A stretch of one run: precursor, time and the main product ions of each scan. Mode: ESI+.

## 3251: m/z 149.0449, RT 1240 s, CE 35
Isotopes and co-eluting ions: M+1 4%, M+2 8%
over 70%	133.025
up to 10%	107.164	121.188

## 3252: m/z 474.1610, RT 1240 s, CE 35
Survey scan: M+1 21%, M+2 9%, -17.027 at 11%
over 70%	191.067	456.270
30 to 70%	437.891
10 to 30%	173.166	419.709	420.778	432.726	438.674	457.000
up to 10%	231.080	235.288	236.164	327.074	337.059	410.309	428.198	436.462	446.264	453.965	454.966	465.276	465.880

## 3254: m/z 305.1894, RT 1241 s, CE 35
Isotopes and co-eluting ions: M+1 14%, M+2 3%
over 70%	198.196
30 to 70%	246.135
10 to 30%	199.177
up to 10%	241.106	247.128	262.918	263.911	265.090	286.945

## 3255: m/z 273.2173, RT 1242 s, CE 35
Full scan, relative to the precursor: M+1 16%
over 70%	186.092	255.109
30 to 70%	112.047	130.087	227.266
10 to 30%	84.089	168.156	203.193	231.286	232.044	250.094
up to 10%	134.005	160.083	177.216	201.101	215.225	228.280	233.137	255.873	264.041	265.149	267.322

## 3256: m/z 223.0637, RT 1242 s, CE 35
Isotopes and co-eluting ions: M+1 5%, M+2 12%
over 70%	207.054
10 to 30%	209.031
up to 10%	205.129

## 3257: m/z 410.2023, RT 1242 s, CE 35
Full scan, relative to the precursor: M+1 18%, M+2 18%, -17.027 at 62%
over 70%	392.844
30 to 70%	375.055	392.183
10 to 30%	249.036	357.025	374.222
up to 10%	254.221	338.875	363.173	364.044	367.184	369.061	390.254	400.775

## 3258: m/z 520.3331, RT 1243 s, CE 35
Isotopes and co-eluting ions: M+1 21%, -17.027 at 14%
over 70%	503.152
10 to 30%	502.508

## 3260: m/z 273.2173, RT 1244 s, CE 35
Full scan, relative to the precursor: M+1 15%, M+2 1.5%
over 70%	114.136

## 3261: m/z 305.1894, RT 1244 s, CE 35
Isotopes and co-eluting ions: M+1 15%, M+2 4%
over 70%	198.149	246.042
up to 10%	218.184

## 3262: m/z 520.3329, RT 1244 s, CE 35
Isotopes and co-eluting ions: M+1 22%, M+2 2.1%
over 70%	503.228
10 to 30%	502.586

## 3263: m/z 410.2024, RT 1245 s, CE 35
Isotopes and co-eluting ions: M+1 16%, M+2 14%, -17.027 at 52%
over 70%	392.815
30 to 70%	374.977
10 to 30%	391.868
up to 10%	231.232	248.849	271.168	309.798	339.247	356.107	357.072	366.086	368.945	373.123	374.172	386.271	386.879	390.184	395.857	399.727	400.754	401.735

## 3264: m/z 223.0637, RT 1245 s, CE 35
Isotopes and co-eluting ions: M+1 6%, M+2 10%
over 70%	207.057
up to 10%	209.071

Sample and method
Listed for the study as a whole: Physcomitrium patens, blank sample
Acquired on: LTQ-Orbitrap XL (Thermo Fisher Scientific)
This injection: tissue: gametophore; organism: Physcomitrium patens; treatment: 18O treatment
Project: Physcomitrella patens metabolite analysis using stable isotopes
